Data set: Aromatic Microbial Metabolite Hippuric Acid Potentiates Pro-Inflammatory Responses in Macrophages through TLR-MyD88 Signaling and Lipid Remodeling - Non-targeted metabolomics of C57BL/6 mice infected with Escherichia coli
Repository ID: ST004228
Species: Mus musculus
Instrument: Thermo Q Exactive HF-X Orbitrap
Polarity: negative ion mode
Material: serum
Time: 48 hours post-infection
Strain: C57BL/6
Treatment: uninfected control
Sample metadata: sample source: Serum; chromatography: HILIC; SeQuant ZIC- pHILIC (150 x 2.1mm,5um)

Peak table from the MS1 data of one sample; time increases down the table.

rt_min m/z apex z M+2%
9.52 327.1379 3.8e5 - -
9.52 327.3384 2.0e5 - -
9.53 224.0235 3.3e6 1 5
9.53 78.9590 7.9e5 - -
9.53 116.0465 2.8e5 - -
9.55 117.0193 3.5e6 - -
9.55 326.9612 9.7e5 1 -
9.55 103.0036 6.8e5 - -
9.55 305.9954 3.3e5 - -
9.55 344.9717 2.6e5 - -
9.55 156.0302 2.1e5 - -
9.57 138.0196 3.5e6 - -
9.57 91.0221 3.4e6 - -
9.57 143.1076 2.4e6 - -
9.57 121.0294 1.7e6 - -
9.57 248.9838 1.3e6 - -
9.57 133.0334 8.6e5 - -
9.57 212.9627 3.8e5 - -
9.57 304.0440 2.3e5 - -
9.57 334.9470 2.1e5 - -
9.57 343.0202 1.9e5 - -
9.59 768.3314 2.4e6 2 -
9.59 78.9590 9.1e5 - -
9.59 511.8843 6.3e5 3 -
9.59 383.6613 5.8e5 2 -
9.59 383.9121 3.6e5 - -
9.59 368.0840 2.5e5 - -
9.61 88.0404 1.7e6 1 -
9.61 111.0087 5.7e5 - -
9.61 346.1021 4.2e5 - -
9.61 205.9604 3.6e5 - -
9.61 194.0128 3.3e5 - -
9.61 115.0036 3.2e5 - -
9.61 446.1183 2.7e5 - -
9.61 270.9318 2.3e5 - -
9.61 256.0940 2.2e5 - -
9.63 136.0436 3.6e6 - -
9.63 133.0272 2.8e6 1 -
9.63 174.9566 2.3e6 - -
9.63 203.0674 1.5e6 1 -
9.63 118.0226 1.2e6 - -
9.63 296.0863 5.6e5 1 -
9.63 185.0567 5.4e5 - -
9.63 363.0457 2.8e5 - -
9.63 385.1764 2.4e5 - -
9.63 256.0705 2.1e5 - -
9.63 899.8820 1.9e5 2 -
9.63 307.1259 1.9e5 - -
9.65 349.1842 1.2e6 1 -
9.65 371.1660 8.2e5 1 -
9.65 92.0475 4.7e5 - -
9.65 329.1079 2.2e5 - -
9.67 121.0294 1.7e6 - -
9.68 73.0294 1.9e6 - -
9.68 229.0118 1.6e6 1 -
9.68 103.9989 6.8e5 - -
9.68 99.0087 6.3e5 - -
9.68 303.1310 4.8e5 - -
9.68 348.0537 3.7e5 - -
9.70 196.0703 8.1e5 - -
9.72 76.9700 8.1e5 - -
9.74 87.0451 1.4e6 - -
9.74 145.0139 4.0e5 - -
9.76 143.1077 2.3e6 - -
9.76 246.9680 1.3e6 - -
9.76 324.9454 8.8e5 - -
9.76 253.0500 8.5e5 1 -
9.76 174.9469 3.8e5 - -
9.76 342.9558 2.8e5 - -
9.76 173.9574 2.8e5 - -
9.76 420.9335 2.2e5 - -
9.76 402.9227 1.9e5 - -
9.78 121.0294 1.7e6 - -
9.78 129.0192 1.5e6 1 -
9.78 328.9809 1.1e6 - -
9.78 251.0036 8.8e5 1 -
9.78 76.9700 7.7e5 - -
9.78 93.0013 5.0e5 - -
9.78 103.0400 2.9e5 - -
9.78 327.9845 2.9e5 - -
9.78 258.0383 2.8e5 - -
9.78 300.0489 2.5e5 - -
9.78 230.9968 2.5e5 - -
9.78 406.9583 2.0e5 - -
9.78 250.0072 1.9e5 - -
9.80 101.0243 2.9e6 - -
9.80 168.9907 1.7e6 - -
9.80 261.0074 6.7e5 1 -
9.80 171.0410 4.0e5 - -
9.80 276.9315 2.5e5 - -
9.82 172.9578 3.5e6 - -
9.82 193.0353 2.5e6 1 1
9.82 179.0560 9.1e5 1 -
9.82 232.9246 4.6e5 - -
9.82 210.0285 3.2e5 1 -
9.82 223.0459 3.1e5 - -
9.84 233.0779 1.1e6 1 -
9.84 154.9473 5.0e5 - -
9.85 146.0175 2.3e6 - -
9.85 115.0763 1.8e6 - -
9.87 157.1233 1.9e6 - -
9.87 95.9802 6.9e5 - -
9.89 239.0166 2.1e6 - -
9.89 121.0294 1.7e6 - -
9.89 156.9460 6.5e5 - -
9.89 239.0343 6.2e5 - -
9.89 260.9985 2.9e5 - -
9.89 269.0127 2.1e5 - -
9.89 243.0236 2.1e5 - -
9.89 144.9996 2.0e5 - -
9.91 247.0308 1.8e6 - -
9.91 122.0247 2.1e5 - -
9.93 105.0377 1.5e6 - -
9.93 166.9960 6.3e5 1 -
9.93 344.9758 3.3e5 - -
9.95 227.9368 4.5e5 - -
9.95 318.9794 4.2e5 - -
9.95 149.0275 3.1e5 - -
9.95 143.9157 3.1e5 - -
9.95 396.9568 2.1e5 - -
9.97 84.0091 3.0e6 - -
9.97 116.9285 3.0e6 - -
9.97 229.0119 2.1e6 1 -
9.97 78.9590 5.5e5 - -
9.97 244.9395 5.0e5 - -
9.97 140.0117 4.6e5 - -
9.99 115.0764 1.8e6 - -
9.99 157.1233 1.8e6 - -
9.99 121.0294 1.6e6 - -
9.99 260.0888 6.3e5 1 -
9.99 196.9386 2.6e5 - -
9.99 166.0145 2.0e5 - -
10.02 273.8831 2.7e5 - -
10.04 116.9285 3.8e6 - -
10.04 272.8833 1.4e6 - -
10.04 87.0451 1.4e6 - -
10.04 195.9058 1.1e6 1 -
10.04 76.9700 6.9e5 - -
10.04 361.0074 5.5e5 - -
10.04 117.9286 3.8e5 - -
10.04 100.9856 3.7e5 - -
10.04 192.9113 3.3e5 - -
10.04 283.0299 3.0e5 - -
10.04 350.8605 3.0e5 1 -
10.04 236.9294 2.9e5 - -
10.04 306.9893 2.8e5 - -
10.04 217.9891 2.4e5 - -
10.04 312.1090 2.2e5 - -
10.06 140.0118 2.1e6 - -
10.06 333.0594 9.3e5 1 -
10.06 234.9235 3.9e5 - -
10.06 348.9123 2.6e5 - -
10.06 424.0494 2.2e5 - -
10.08 179.0561 2.9e6 1 -
10.08 252.9244 1.9e6 - -
10.08 101.0607 1.8e6 - -
10.08 234.9138 1.1e6 - -
10.08 312.8912 7.2e5 1 -
10.08 330.9017 5.8e5 1 -
10.08 237.9888 2.6e5 - -
10.08 299.0150 2.1e5 - -
10.08 253.9240 2.0e5 - -
10.08 390.8687 1.8e5 - -
10.10 314.8803 1.7e6 - -
10.10 274.8724 1.4e6 - -
10.10 277.0331 4.7e5 - -
10.10 205.0354 3.9e5 - -
10.10 374.8469 3.6e5 - -
10.10 326.9889 3.1e5 - -
10.10 352.8497 2.8e5 - -
10.10 275.8723 2.3e5 - -
10.12 236.9028 1.6e6 - -
10.12 87.0451 1.4e6 - -
10.12 255.9130 2.3e5 - -
10.12 200.9688 2.0e5 - -
10.14 91.0221 3.4e6 - -
10.14 503.1624 3.2e5 1 -
10.14 354.8387 2.6e5 - -
10.16 138.0196 3.3e6 - -
10.16 425.0810 3.0e6 1 7
10.16 334.8798 2.8e6 1 -
10.16 481.0007 2.0e6 1 48
10.16 157.1233 2.0e6 - -
10.16 115.0764 2.0e6 - -
10.16 197.8950 7.4e5 1 -
10.16 578.9780 6.9e5 1 45
10.16 178.8843 5.9e5 - -
10.16 239.9967 5.1e5 2 -
10.16 352.8904 2.8e5 - -
10.16 474.8130 2.5e5 - -
10.16 158.9253 2.2e5 - -
10.16 240.9944 2.0e5 - -
10.18 115.0036 3.3e6 - -
10.18 292.9236 2.9e6 - -
10.18 121.0294 1.7e6 - -
10.18 414.8462 1.7e6 1 3
10.18 512.8232 7.6e5 - -
10.18 390.9006 3.9e5 - -
10.18 98.9738 3.5e5 - -
10.18 412.8703 2.3e5 - -
